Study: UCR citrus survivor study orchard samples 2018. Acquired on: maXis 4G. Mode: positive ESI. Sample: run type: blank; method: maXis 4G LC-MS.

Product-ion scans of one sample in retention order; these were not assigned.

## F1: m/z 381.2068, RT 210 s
<peak mz="229.0853" i="209"/>
<peak mz="257.0640" i="203"/>
<peak mz="266.0703" i="547"/>
<peak mz="275.0779" i="275"/>
<peak mz="285.0350" i="182"/>
<peak mz="313.1417" i="806"/>
<peak mz="314.1554" i="182"/>
<peak mz="362.0978" i="180"/>
<peak mz="371.1068" i="1000"/>
<peak mz="381.2033" i="294"/>

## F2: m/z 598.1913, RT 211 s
<peak mz="125.0578" i="404"/>
<peak mz="229.0850" i="230"/>
<peak mz="243.1706" i="215"/>
<peak mz="275.0821" i="242"/>
<peak mz="345.2392" i="1000"/>
<peak mz="369.1031" i="357"/>
<peak mz="371.1005" i="327"/>
<peak mz="379.1183" i="737"/>
<peak mz="484.1579" i="339"/>
<peak mz="484.6604" i="286"/>

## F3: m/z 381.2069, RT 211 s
<peak mz="229.0468" i="143"/>
<peak mz="257.0652" i="310"/>
<peak mz="266.0707" i="217"/>
<peak mz="271.0944" i="196"/>
<peak mz="275.0741" i="127"/>
<peak mz="303.0506" i="181"/>
<peak mz="313.1441" i="913"/>
<peak mz="314.1566" i="194"/>
<peak mz="362.1003" i="179"/>
<peak mz="371.1044" i="1000"/>

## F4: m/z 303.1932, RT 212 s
<peak mz="189.0553" i="140"/>
<peak mz="229.0810" i="223"/>
<peak mz="243.1125" i="174"/>
<peak mz="243.1747" i="189"/>
<peak mz="272.0494" i="137"/>
<peak mz="272.0756" i="198"/>
<peak mz="275.0562" i="115"/>
<peak mz="281.0761" i="434"/>
<peak mz="285.0435" i="145"/>
<peak mz="290.0815" i="1000"/>

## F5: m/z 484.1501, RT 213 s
<peak mz="189.0540" i="92"/>
<peak mz="205.0494" i="86"/>
<peak mz="217.0477" i="121"/>
<peak mz="229.0866" i="285"/>
<peak mz="243.1046" i="108"/>
<peak mz="252.0692" i="91"/>
<peak mz="259.0979" i="1000"/>
<peak mz="260.1005" i="177"/>
<peak mz="378.1157" i="85"/>
<peak mz="379.1194" i="110"/>

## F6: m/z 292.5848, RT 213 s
<peak mz="213.0544" i="20"/>
<peak mz="251.0679" i="1000"/>
<peak mz="252.0723" i="114"/>
<peak mz="253.0775" i="21"/>
<peak mz="269.0808" i="202"/>
<peak mz="277.0756" i="27"/>
<peak mz="281.0803" i="31"/>

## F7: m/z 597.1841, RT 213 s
<peak mz="213.0530" i="443"/>
<peak mz="229.0845" i="370"/>
<peak mz="273.0812" i="251"/>
<peak mz="366.0448" i="242"/>
<peak mz="369.1078" i="658"/>
<peak mz="370.1125" i="367"/>
<peak mz="378.1046" i="239"/>
<peak mz="379.1192" i="1000"/>
<peak mz="484.1533" i="330"/>
<peak mz="484.6529" i="269"/>

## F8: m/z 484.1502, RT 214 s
<peak mz="189.0547" i="82"/>
<peak mz="205.0509" i="92"/>
<peak mz="229.0873" i="279"/>
<peak mz="243.1028" i="138"/>
<peak mz="245.1197" i="83"/>
<peak mz="251.0683" i="126"/>
<peak mz="252.0713" i="72"/>
<peak mz="253.0740" i="139"/>
<peak mz="259.0960" i="1000"/>
<peak mz="260.1005" i="205"/>

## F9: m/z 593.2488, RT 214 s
<peak mz="125.0561" i="92"/>
<peak mz="229.0876" i="102"/>
<peak mz="265.0835" i="127"/>
<peak mz="266.0720" i="151"/>
<peak mz="346.2445" i="172"/>
<peak mz="349.1398" i="1000"/>
<peak mz="350.1478" i="213"/>
<peak mz="371.1033" i="526"/>
<peak mz="380.1151" i="142"/>
<peak mz="476.1356" i="177"/>

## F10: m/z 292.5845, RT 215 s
<peak mz="151.0990" i="22"/>
<peak mz="198.0599" i="21"/>
<peak mz="229.0948" i="43"/>
<peak mz="251.0674" i="1000"/>
<peak mz="252.0716" i="130"/>
<peak mz="269.0776" i="172"/>
<peak mz="270.0844" i="55"/>
<peak mz="281.0814" i="28"/>
<peak mz="285.0487" i="26"/>
<peak mz="290.0892" i="27"/>

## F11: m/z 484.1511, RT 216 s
<peak mz="229.0859" i="169"/>
<peak mz="243.1035" i="93"/>
<peak mz="251.0672" i="114"/>
<peak mz="252.0715" i="105"/>
<peak mz="253.0719" i="102"/>
<peak mz="259.0964" i="1000"/>
<peak mz="260.0997" i="75"/>
<peak mz="270.0809" i="78"/>
<peak mz="369.1067" i="90"/>
<peak mz="379.1202" i="92"/>

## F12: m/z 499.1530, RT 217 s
<peak mz="175.0380" i="188"/>
<peak mz="229.0453" i="151"/>
<peak mz="229.0805" i="235"/>
<peak mz="243.1016" i="281"/>
<peak mz="252.0741" i="166"/>
<peak mz="259.0954" i="1000"/>
<peak mz="267.1089" i="168"/>
<peak mz="268.1036" i="561"/>
<peak mz="269.1080" i="153"/>
<peak mz="394.1132" i="224"/>

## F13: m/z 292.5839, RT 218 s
<peak mz="193.0838" i="39"/>
<peak mz="226.0652" i="23"/>
<peak mz="227.0719" i="21"/>
<peak mz="233.1081" i="21"/>
<peak mz="251.0700" i="1000"/>
<peak mz="252.0722" i="108"/>
<peak mz="269.0801" i="222"/>
<peak mz="270.0818" i="40"/>
<peak mz="281.0774" i="24"/>

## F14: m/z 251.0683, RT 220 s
<peak mz="105.0322" i="17"/>
<peak mz="121.1011" i="17"/>
<peak mz="130.0773" i="18"/>
<peak mz="186.0525" i="17"/>
<peak mz="195.0661" i="36"/>
<peak mz="218.0763" i="15"/>
<peak mz="229.0512" i="15"/>
<peak mz="231.0773" i="16"/>
<peak mz="240.0614" i="17"/>
<peak mz="251.0701" i="1000"/>

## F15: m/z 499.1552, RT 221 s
<peak mz="201.0552" i="118"/>
<peak mz="227.0727" i="114"/>
<peak mz="243.0662" i="135"/>
<peak mz="245.1210" i="105"/>
<peak mz="252.0732" i="169"/>
<peak mz="259.1005" i="1000"/>
<peak mz="267.0985" i="208"/>
<peak mz="268.1016" i="186"/>
<peak mz="384.1149" i="211"/>
<peak mz="429.1240" i="106"/>

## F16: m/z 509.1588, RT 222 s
<peak mz="251.0685" i="450"/>
<peak mz="252.0739" i="70"/>
<peak mz="265.0829" i="155"/>
<peak mz="267.1034" i="27"/>
<peak mz="269.0777" i="95"/>
<peak mz="281.0786" i="1000"/>
<peak mz="282.0818" i="158"/>
<peak mz="283.0863" i="28"/>
<peak mz="299.0894" i="210"/>
<peak mz="300.0961" i="40"/>

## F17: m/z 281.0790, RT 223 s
<peak mz="165.9040" i="32"/>
<peak mz="193.1263" i="24"/>
<peak mz="221.0650" i="32"/>
<peak mz="222.1157" i="25"/>
<peak mz="237.1085" i="26"/>
<peak mz="258.0823" i="63"/>
<peak mz="260.0765" i="40"/>
<peak mz="272.0683" i="65"/>
<peak mz="277.0827" i="27"/>
<peak mz="281.0809" i="1000"/>

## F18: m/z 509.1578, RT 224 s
<peak mz="251.0678" i="441"/>
<peak mz="252.0745" i="40"/>
<peak mz="265.0854" i="109"/>
<peak mz="266.0917" i="24"/>
<peak mz="267.0990" i="47"/>
<peak mz="269.0821" i="76"/>
<peak mz="281.0786" i="1000"/>
<peak mz="282.0823" i="186"/>
<peak mz="299.0904" i="149"/>
<peak mz="300.0944" i="29"/>

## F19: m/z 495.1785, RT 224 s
<peak mz="251.0681" i="241"/>
<peak mz="252.0723" i="46"/>
<peak mz="265.0841" i="1000"/>
<peak mz="266.0852" i="157"/>
<peak mz="267.0988" i="302"/>
<peak mz="268.1052" i="59"/>
<peak mz="269.0810" i="45"/>
<peak mz="285.1100" i="35"/>

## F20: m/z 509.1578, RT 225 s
<peak mz="251.0684" i="538"/>
<peak mz="252.0728" i="69"/>
<peak mz="265.0870" i="187"/>
<peak mz="267.1030" i="62"/>
<peak mz="269.0795" i="113"/>
<peak mz="280.1301" i="29"/>
<peak mz="281.0798" i="1000"/>
<peak mz="282.0825" i="220"/>
<peak mz="299.0883" i="232"/>
<peak mz="300.0939" i="33"/>

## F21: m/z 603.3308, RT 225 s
<peak mz="81.0302" i="238"/>
<peak mz="125.0572" i="161"/>
<peak mz="243.1731" i="515"/>
<peak mz="281.0818" i="72"/>
<peak mz="327.1596" i="78"/>
<peak mz="345.2411" i="1000"/>
<peak mz="346.2462" i="244"/>
<peak mz="349.1410" i="536"/>
<peak mz="386.1122" i="138"/>
<peak mz="491.1353" i="87"/>

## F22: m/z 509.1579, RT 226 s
<peak mz="251.0688" i="470"/>
<peak mz="252.0724" i="74"/>
<peak mz="265.0839" i="209"/>
<peak mz="266.0868" i="34"/>
<peak mz="267.0988" i="32"/>
<peak mz="269.0800" i="95"/>
<peak mz="281.0791" i="1000"/>
<peak mz="282.0827" i="147"/>
<peak mz="299.0911" i="215"/>
<peak mz="300.0940" i="50"/>

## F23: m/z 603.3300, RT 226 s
<peak mz="81.0313" i="225"/>
<peak mz="125.0574" i="494"/>
<peak mz="183.1025" i="111"/>
<peak mz="243.1731" i="785"/>
<peak mz="272.0715" i="146"/>
<peak mz="281.0755" i="294"/>
<peak mz="345.2426" i="1000"/>
<peak mz="346.2430" i="286"/>
<peak mz="349.1406" i="656"/>
<peak mz="386.1056" i="176"/>

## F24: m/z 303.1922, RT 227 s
<peak mz="205.0550" i="135"/>
<peak mz="217.0530" i="103"/>
<peak mz="229.0530" i="110"/>
<peak mz="229.0867" i="186"/>
<peak mz="259.0966" i="290"/>
<peak mz="272.0716" i="157"/>
<peak mz="274.0991" i="115"/>
<peak mz="281.0776" i="528"/>
<peak mz="285.0429" i="196"/>
<peak mz="290.0793" i="1000"/>

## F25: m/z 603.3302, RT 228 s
<peak mz="81.0307" i="197"/>
<peak mz="125.0568" i="207"/>
<peak mz="243.1732" i="383"/>
<peak mz="244.1784" i="91"/>
<peak mz="281.0792" i="107"/>
<peak mz="345.2401" i="1000"/>
<peak mz="346.2448" i="295"/>
<peak mz="349.1408" i="443"/>
<peak mz="386.1081" i="131"/>
<peak mz="491.1432" i="90"/>

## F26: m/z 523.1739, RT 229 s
<peak mz="147.1162" i="64"/>
<peak mz="259.0973" i="64"/>
<peak mz="265.0860" i="1000"/>
<peak mz="266.0864" i="181"/>
<peak mz="267.1006" i="211"/>
<peak mz="281.0181" i="65"/>
<peak mz="281.0780" i="627"/>
<peak mz="299.0891" i="238"/>
<peak mz="405.1232" i="64"/>
<peak mz="411.1334" i="80"/>

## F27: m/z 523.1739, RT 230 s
<peak mz="107.0836" i="58"/>
<peak mz="229.0821" i="73"/>
<peak mz="265.0839" i="1000"/>
<peak mz="266.0862" i="161"/>
<peak mz="267.1003" i="352"/>
<peak mz="281.0804" i="625"/>
<peak mz="282.0794" i="76"/>
<peak mz="299.0931" i="77"/>
<peak mz="371.0988" i="63"/>
<peak mz="521.1411" i="67"/>

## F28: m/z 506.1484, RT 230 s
<peak mz="229.0878" i="130"/>
<peak mz="251.0690" i="622"/>
<peak mz="252.0699" i="75"/>
<peak mz="259.0961" i="443"/>
<peak mz="265.0841" i="353"/>
<peak mz="266.0847" i="71"/>
<peak mz="269.0799" i="95"/>
<peak mz="281.0788" i="1000"/>
<peak mz="282.0819" i="86"/>
<peak mz="299.0899" i="307"/>

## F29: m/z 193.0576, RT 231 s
<peak mz="134.0197" i="203"/>
<peak mz="135.0436" i="152"/>
<peak mz="152.0281" i="362"/>
<peak mz="155.0545" i="155"/>
<peak mz="161.0356" i="599"/>
<peak mz="170.0417" i="1000"/>
<peak mz="178.0622" i="211"/>
<peak mz="179.0474" i="320"/>
<peak mz="184.0495" i="139"/>
<peak mz="193.0563" i="571"/>

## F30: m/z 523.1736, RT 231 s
<peak mz="163.1463" i="61"/>
<peak mz="265.0834" i="1000"/>
<peak mz="266.0832" i="88"/>
<peak mz="267.0738" i="45"/>
<peak mz="267.1011" i="209"/>
<peak mz="268.1034" i="63"/>
<peak mz="281.0806" i="414"/>
<peak mz="285.1120" i="47"/>
<peak mz="299.0853" i="121"/>
<peak mz="300.0935" i="45"/>

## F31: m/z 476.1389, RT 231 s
<peak mz="175.0371" i="44"/>
<peak mz="229.0862" i="303"/>
<peak mz="230.0857" i="97"/>
<peak mz="245.1166" i="116"/>
<peak mz="251.0688" i="1000"/>
<peak mz="252.0706" i="51"/>
<peak mz="266.0678" i="26"/>
<peak mz="269.0786" i="177"/>
<peak mz="371.1046" i="69"/>
<peak mz="380.1151" i="27"/>

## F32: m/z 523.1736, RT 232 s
<peak mz="163.1468" i="63"/>
<peak mz="229.0848" i="61"/>
<peak mz="265.0851" i="1000"/>
<peak mz="266.0881" i="177"/>
<peak mz="267.0991" i="265"/>
<peak mz="281.0787" i="534"/>
<peak mz="282.0793" i="66"/>
<peak mz="299.0884" i="122"/>
<peak mz="306.1037" i="40"/>
<peak mz="371.1035" i="49"/>

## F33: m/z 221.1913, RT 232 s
<peak mz="95.0842" i="240"/>
<peak mz="141.0204" i="167"/>
<peak mz="147.1188" i="387"/>
<peak mz="149.1310" i="336"/>
<peak mz="195.0537" i="316"/>
<peak mz="203.1775" i="625"/>
<peak mz="204.0793" i="127"/>
<peak mz="204.1862" i="257"/>
<peak mz="205.0958" i="141"/>
<peak mz="221.1924" i="1000"/>

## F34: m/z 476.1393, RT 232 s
<peak mz="229.0881" i="291"/>
<peak mz="230.0922" i="52"/>
<peak mz="231.0885" i="33"/>
<peak mz="245.1184" i="64"/>
<peak mz="251.0683" i="1000"/>
<peak mz="252.0732" i="105"/>
<peak mz="269.0797" i="180"/>
<peak mz="270.0834" i="42"/>
<peak mz="371.1096" i="93"/>
<peak mz="380.1111" i="33"/>

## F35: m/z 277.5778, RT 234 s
<peak mz="99.9621" i="182"/>
<peak mz="177.0523" i="182"/>
<peak mz="213.0695" i="195"/>
<peak mz="244.0532" i="216"/>
<peak mz="257.0678" i="368"/>
<peak mz="258.0829" i="186"/>
<peak mz="266.0677" i="610"/>
<peak mz="267.0656" i="199"/>
<peak mz="274.0436" i="221"/>
<peak mz="275.0714" i="1000"/>

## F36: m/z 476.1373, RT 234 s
<peak mz="189.0580" i="27"/>
<peak mz="229.0858" i="312"/>
<peak mz="230.0886" i="73"/>
<peak mz="245.1148" i="99"/>
<peak mz="246.1183" i="26"/>
<peak mz="248.0581" i="24"/>
<peak mz="251.0678" i="1000"/>
<peak mz="252.0726" i="71"/>
<peak mz="269.0764" i="158"/>
<peak mz="371.1026" i="64"/>

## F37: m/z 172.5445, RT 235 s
<peak mz="97.0647" i="236"/>
<peak mz="131.0535" i="318"/>
<peak mz="132.0022" i="713"/>
<peak mz="134.0222" i="248"/>
<peak mz="143.0266" i="248"/>
<peak mz="147.0384" i="236"/>
<peak mz="150.0167" i="611"/>
<peak mz="155.0858" i="427"/>
<peak mz="161.0401" i="656"/>
<peak mz="170.0427" i="1000"/>

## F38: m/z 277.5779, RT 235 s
<peak mz="152.0609" i="154"/>
<peak mz="175.0374" i="157"/>
<peak mz="181.0250" i="131"/>
<peak mz="229.0863" i="297"/>
<peak mz="257.0762" i="190"/>
<peak mz="259.1022" i="347"/>
<peak mz="265.0773" i="142"/>
<peak mz="266.0706" i="783"/>
<peak mz="274.0870" i="240"/>
<peak mz="275.0794" i="1000"/>

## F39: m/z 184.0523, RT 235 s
<peak mz="113.9654" i="296"/>
<peak mz="141.9616" i="344"/>
<peak mz="143.0281" i="340"/>
<peak mz="152.0288" i="589"/>
<peak mz="159.9718" i="495"/>
<peak mz="161.0362" i="714"/>
<peak mz="170.0433" i="1000"/>
<peak mz="173.0506" i="259"/>
<peak mz="179.0462" i="778"/>
<peak mz="182.0506" i="549"/>

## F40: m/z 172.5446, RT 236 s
<peak mz="84.9596" i="407"/>
<peak mz="127.0719" i="249"/>
<peak mz="132.0012" i="677"/>
<peak mz="143.0249" i="254"/>
<peak mz="150.0145" i="1000"/>
<peak mz="151.0410" i="217"/>
<peak mz="152.0287" i="635"/>
<peak mz="157.0680" i="238"/>
<peak mz="161.0347" i="376"/>
<peak mz="170.0413" i="995"/>

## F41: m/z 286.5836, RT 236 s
<peak mz="147.0429" i="183"/>
<peak mz="187.0354" i="195"/>
<peak mz="211.0747" i="190"/>
<peak mz="216.0622" i="154"/>
<peak mz="229.0894" i="1000"/>
<peak mz="257.0637" i="437"/>
<peak mz="266.0718" i="821"/>
<peak mz="273.0644" i="190"/>
<peak mz="275.0768" i="835"/>
<peak mz="285.0441" i="213"/>

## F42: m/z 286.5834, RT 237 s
<peak mz="131.0447" i="189"/>
<peak mz="134.0239" i="180"/>
<peak mz="187.0805" i="223"/>
<peak mz="213.0574" i="237"/>
<peak mz="229.0873" i="896"/>
<peak mz="257.0665" i="591"/>
<peak mz="266.0714" i="935"/>
<peak mz="273.0626" i="386"/>
<peak mz="275.0767" i="1000"/>
<peak mz="283.0895" i="197"/>

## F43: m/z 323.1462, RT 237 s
<peak mz="107.0870" i="54"/>
<peak mz="241.0488" i="94"/>
<peak mz="255.0610" i="121"/>
<peak mz="272.0675" i="64"/>
<peak mz="281.0790" i="1000"/>
<peak mz="282.0869" i="177"/>
<peak mz="283.0867" i="58"/>
<peak mz="297.1117" i="96"/>
<peak mz="299.0927" i="300"/>
<peak mz="323.1454" i="341"/>

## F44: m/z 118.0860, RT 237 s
<peak mz="76.9327" i="70"/>
<peak mz="87.0035" i="61"/>
<peak mz="118.0867" i="1000"/>

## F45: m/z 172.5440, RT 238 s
<peak mz="132.0007" i="488"/>
<peak mz="147.0378" i="215"/>
<peak mz="149.9449" i="165"/>
<peak mz="150.0159" i="749"/>
<peak mz="155.0829" i="151"/>
<peak mz="156.0218" i="151"/>
<peak mz="161.0432" i="233"/>
<peak mz="164.0458" i="158"/>
<peak mz="169.0502" i="258"/>
<peak mz="170.0403" i="1000"/>

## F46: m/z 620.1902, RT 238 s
<peak mz="137.0561" i="403"/>
<peak mz="243.1059" i="403"/>
<peak mz="251.0748" i="537"/>
<peak mz="265.1000" i="381"/>
<peak mz="272.0659" i="515"/>
<peak mz="284.2843" i="433"/>
<peak mz="361.0670" i="455"/>
<peak mz="361.2372" i="604"/>
<peak mz="409.1774" i="425"/>
<peak mz="506.1450" i="1000"/>

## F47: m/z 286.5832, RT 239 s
<peak mz="152.0659" i="161"/>
<peak mz="170.0410" i="279"/>
<peak mz="185.0602" i="164"/>
<peak mz="214.0658" i="174"/>
<peak mz="218.0799" i="146"/>
<peak mz="229.0844" i="1000"/>
<peak mz="257.0683" i="479"/>
<peak mz="266.0699" i="713"/>
<peak mz="273.0653" i="562"/>
<peak mz="275.0748" i="815"/>

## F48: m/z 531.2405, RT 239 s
<peak mz="81.0294" i="191"/>
<peak mz="147.1140" i="305"/>
<peak mz="207.1025" i="191"/>
<peak mz="213.0558" i="214"/>
<peak mz="259.0972" i="1000"/>
<peak mz="288.0907" i="256"/>
<peak mz="303.1906" i="282"/>
<peak mz="314.0903" i="198"/>
<peak mz="401.1488" i="198"/>
<peak mz="419.1512" i="244"/>

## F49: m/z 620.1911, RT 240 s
<peak mz="213.0544" i="556"/>
<peak mz="229.0874" i="563"/>
<peak mz="259.1003" i="741"/>
<peak mz="266.0695" i="519"/>
<peak mz="279.0772" i="570"/>
<peak mz="281.0779" i="593"/>
<peak mz="287.0751" i="1000"/>
<peak mz="290.0825" i="755"/>
<peak mz="401.1122" i="970"/>
<peak mz="507.1464" i="452"/>

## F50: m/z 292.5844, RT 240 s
<peak mz="226.0645" i="23"/>
<peak mz="229.0817" i="22"/>
<peak mz="238.1138" i="24"/>
<peak mz="246.0372" i="25"/>
<peak mz="251.0690" i="1000"/>
<peak mz="252.0712" i="133"/>
<peak mz="259.0941" i="26"/>
<peak mz="269.0804" i="185"/>
<peak mz="277.0664" i="29"/>
<peak mz="290.0837" i="24"/>

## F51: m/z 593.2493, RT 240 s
<peak mz="229.0860" i="238"/>
<peak mz="257.0695" i="189"/>
<peak mz="266.0714" i="226"/>
<peak mz="267.0333" i="128"/>
<peak mz="303.0562" i="132"/>
<peak mz="349.1411" i="1000"/>
<peak mz="350.1418" i="141"/>
<peak mz="371.1070" i="380"/>
<peak mz="380.1075" i="118"/>
<peak mz="476.1376" i="264"/>

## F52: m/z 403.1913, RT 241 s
<peak mz="80.9460" i="385"/>
<peak mz="81.0316" i="459"/>
<peak mz="175.0336" i="373"/>
<peak mz="266.0684" i="328"/>
<peak mz="275.0747" i="447"/>
<peak mz="334.1324" i="316"/>
<peak mz="335.1287" i="356"/>
<peak mz="363.1002" i="303"/>
<peak mz="371.1034" i="1000"/>
<peak mz="384.1129" i="496"/>

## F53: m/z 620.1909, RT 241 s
<peak mz="163.1484" i="926"/>
<peak mz="229.0869" i="676"/>
<peak mz="259.1618" i="602"/>
<peak mz="263.0695" i="704"/>
<peak mz="361.2325" i="944"/>
<peak mz="369.0983" i="546"/>
<peak mz="395.1078" i="509"/>
<peak mz="401.1159" i="1000"/>
<peak mz="402.1186" i="648"/>
<peak mz="506.1519" i="806"/>

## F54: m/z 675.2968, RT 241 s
<peak mz="90.9791" i="103"/>
<peak mz="137.0526" i="103"/>
<peak mz="243.0595" i="92"/>
<peak mz="243.1730" i="209"/>
<peak mz="281.0789" i="99"/>
<peak mz="345.2426" i="195"/>
<peak mz="346.2332" i="164"/>
<peak mz="349.1418" i="1000"/>
<peak mz="350.1419" i="680"/>
<peak mz="399.1147" i="135"/>

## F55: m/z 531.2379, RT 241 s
<peak mz="81.0302" i="265"/>
<peak mz="82.0345" i="178"/>
<peak mz="243.0596" i="273"/>
<peak mz="259.0974" i="1000"/>
<peak mz="275.0815" i="182"/>
<peak mz="303.1939" i="776"/>
<peak mz="321.1360" i="174"/>
<peak mz="367.6532" i="239"/>
<peak mz="405.1108" i="273"/>
<peak mz="481.0508" i="189"/>

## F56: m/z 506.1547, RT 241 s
<peak mz="229.0863" i="144"/>
<peak mz="251.0684" i="661"/>
<peak mz="252.0745" i="62"/>
<peak mz="259.0968" i="302"/>
<peak mz="260.0983" i="47"/>
<peak mz="265.0844" i="220"/>
<peak mz="269.0798" i="70"/>
<peak mz="281.0789" i="1000"/>
<peak mz="282.0798" i="110"/>
<peak mz="299.0897" i="198"/>

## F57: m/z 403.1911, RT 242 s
<peak mz="80.9473" i="528"/>
<peak mz="140.0139" i="159"/>
<peak mz="229.0925" i="197"/>
<peak mz="335.1307" i="469"/>
<peak mz="336.9936" i="232"/>
<peak mz="371.1020" i="1000"/>
<peak mz="380.1111" i="164"/>
<peak mz="384.1154" i="194"/>
<peak mz="385.0927" i="318"/>
<peak mz="403.1904" i="361"/>

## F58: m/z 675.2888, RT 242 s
<peak mz="81.0298" i="64"/>
<peak mz="163.1489" i="71"/>
<peak mz="243.1653" i="67"/>
<peak mz="244.1716" i="83"/>
<peak mz="345.2422" i="258"/>
<peak mz="346.2437" i="217"/>
<peak mz="349.1430" i="1000"/>
<peak mz="350.1450" i="755"/>
<peak mz="351.1474" i="87"/>
<peak mz="399.1164" i="74"/>

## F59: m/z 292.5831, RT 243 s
<peak mz="229.0862" i="36"/>
<peak mz="244.0531" i="21"/>
<peak mz="251.0683" i="1000"/>
<peak mz="252.0733" i="103"/>
<peak mz="269.0795" i="171"/>
<peak mz="270.0800" i="25"/>
<peak mz="272.0679" i="30"/>
<peak mz="273.0788" i="30"/>
<peak mz="281.1419" i="22"/>
<peak mz="290.0893" i="24"/>

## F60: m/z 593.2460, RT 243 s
<peak mz="257.0667" i="137"/>
<peak mz="266.0698" i="281"/>
<peak mz="275.0757" i="109"/>
<peak mz="345.2412" i="185"/>
<peak mz="346.2435" i="154"/>
<peak mz="349.1401" i="1000"/>
<peak mz="350.1441" i="263"/>
<peak mz="365.1040" i="112"/>
<peak mz="371.1027" i="469"/>
<peak mz="476.1363" i="187"/>
